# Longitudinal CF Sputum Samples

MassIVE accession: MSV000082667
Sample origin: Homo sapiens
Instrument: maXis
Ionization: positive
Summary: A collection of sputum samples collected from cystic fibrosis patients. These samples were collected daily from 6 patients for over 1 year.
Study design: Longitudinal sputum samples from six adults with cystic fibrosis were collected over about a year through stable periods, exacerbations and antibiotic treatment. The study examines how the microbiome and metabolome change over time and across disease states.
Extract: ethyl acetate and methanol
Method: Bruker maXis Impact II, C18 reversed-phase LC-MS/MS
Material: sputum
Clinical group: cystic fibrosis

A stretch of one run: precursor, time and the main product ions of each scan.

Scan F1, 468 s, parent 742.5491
abundant [50-100%]: 184.072
less abundant [15-50%]: 605.551
low abundance [0-15%]: 601.522	602.526

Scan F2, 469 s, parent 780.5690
abundant [50-100%]: 184.073
low abundance [0-15%]: 146.982	389.302	390.304	721.481

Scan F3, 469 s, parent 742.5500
abundant [50-100%]: 184.073	605.550
low abundance [0-15%]: 601.516	602.518	123.058

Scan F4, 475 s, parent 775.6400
abundant [50-100%]: 184.072
low abundance [0-15%]: 185.075	385.273	772.611	632.566

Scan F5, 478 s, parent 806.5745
abundant [50-100%]: 184.073
less abundant [15-50%]: 361.276
low abundance [0-15%]: 605.547	446.337	623.495	164.009	665.587	624.505	747.491	146.978

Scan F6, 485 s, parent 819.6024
abundant [50-100%]: 184.074
less abundant [15-50%]: 631.562	185.073
low abundance [0-15%]: 632.573	264.273	186.077	274.087	630.547	634.573	508.421

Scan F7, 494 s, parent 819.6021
abundant [50-100%]: 184.073
less abundant [15-50%]: 633.577
low abundance [0-15%]: 185.075	631.551	146.982	819.608	632.570	109.104	340.286	121.100

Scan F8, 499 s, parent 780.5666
abundant [50-100%]: 184.073
low abundance [0-15%]: 146.981	721.477	389.300	723.492	599.502	597.483

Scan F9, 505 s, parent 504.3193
abundant [50-100%]: 375.170
less abundant [15-50%]: 319.109	431.232	376.173
low abundance [0-15%]: 337.115	393.181	263.041	432.228	251.161	487.305

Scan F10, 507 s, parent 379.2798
abundant [50-100%]: 232.076
less abundant [15-50%]: 204.081	233.079
low abundance [0-15%]: 250.088	205.083	105.036	147.046	251.087	177.070

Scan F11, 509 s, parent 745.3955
abundant [50-100%]: 184.073	384.192	605.547
less abundant [15-50%]: 606.552	601.515
low abundance [0-15%]: 385.195	602.522	185.078	265.251	250.086

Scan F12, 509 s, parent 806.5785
abundant [50-100%]: 184.073
low abundance [0-15%]: 806.570	361.274	146.983	747.489	623.501

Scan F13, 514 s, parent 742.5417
abundant [50-100%]: 184.073
less abundant [15-50%]: 605.551	601.513
low abundance [0-15%]: 602.521	185.073

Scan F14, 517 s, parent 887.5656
abundant [50-100%]: 283.019
less abundant [15-50%]: 627.531	184.073	628.536	885.531	629.549	887.572
low abundance [0-15%]: 341.300	173.094	630.551

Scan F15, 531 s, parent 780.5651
abundant [50-100%]: 184.073
low abundance [0-15%]: 146.983	723.487	361.276	721.472

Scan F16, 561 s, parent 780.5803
abundant [50-100%]: 184.073
less abundant [15-50%]: 146.981
low abundance [0-15%]: 723.497	599.500	361.270	389.303	721.469	724.490

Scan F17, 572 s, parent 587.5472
abundant [50-100%]: 587.548
low abundance [0-15%]: 101.029	184.069	529.351	387.322	585.859	278.146	202.064	230.103	335.251

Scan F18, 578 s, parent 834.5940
abundant [50-100%]: 184.073	492.476
less abundant [15-50%]: 264.267	236.237	493.476
low abundance [0-15%]: 832.585	816.578	474.465	265.269	146.982

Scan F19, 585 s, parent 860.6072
abundant [50-100%]: 184.073	262.250
less abundant [15-50%]: 518.489	519.499
low abundance [0-15%]: 185.076	842.596	857.716	263.254	799.547	501.487

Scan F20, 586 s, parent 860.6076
abundant [50-100%]: 518.490	262.252	184.073
less abundant [15-50%]: 519.497	842.596	500.479	263.257
low abundance [0-15%]: 280.261	843.601	185.073

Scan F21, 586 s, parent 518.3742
abundant [50-100%]: 361.192
less abundant [15-50%]: 305.127	417.255	362.197	418.258
low abundance [0-15%]: 473.307	249.066	172.074	474.336	306.136

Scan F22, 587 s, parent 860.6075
abundant [50-100%]: 184.073	518.489	262.252
less abundant [15-50%]: 519.489	280.260	263.256
low abundance [0-15%]: 842.585	185.072	799.521	520.497

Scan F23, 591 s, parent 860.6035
abundant [50-100%]: 184.072
less abundant [15-50%]: 518.488	264.270
low abundance [0-15%]: 519.501	262.252	856.717	265.269	858.594	842.581	675.527

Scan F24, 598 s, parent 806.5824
abundant [50-100%]: 184.073
low abundance [0-15%]: 749.507	185.077	625.515	146.984	623.496	747.493

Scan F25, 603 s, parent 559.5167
abundant [50-100%]: 559.517
less abundant [15-50%]: 557.436
low abundance [0-15%]: 151.147	95.046	120.966	213.051	128.063	311.299	501.434	367.221

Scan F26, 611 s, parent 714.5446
abundant [50-100%]: 184.073
low abundance [0-15%]: 262.252

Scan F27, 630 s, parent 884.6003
abundant [50-100%]: 884.603
less abundant [15-50%]: 184.072
low abundance [0-15%]: 504.317	155.107	185.082	389.311	186.078	882.493	227.194	812.645

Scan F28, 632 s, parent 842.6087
abundant [50-100%]: 184.073
less abundant [15-50%]: 185.077
low abundance [0-15%]: 186.101	117.092	787.555	186.077	655.597	472.326	781.554	838.616

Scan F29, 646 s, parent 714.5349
abundant [50-100%]: 184.072
less abundant [15-50%]: 577.531	264.270
low abundance [0-15%]: 337.276	146.980	518.482	252.267	282.283	655.463	578.508

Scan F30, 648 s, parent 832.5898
abundant [50-100%]: 184.074
less abundant [15-50%]: 649.515
low abundance [0-15%]: 361.269	832.581	773.510	650.509	776.519	774.520	120.970	775.508
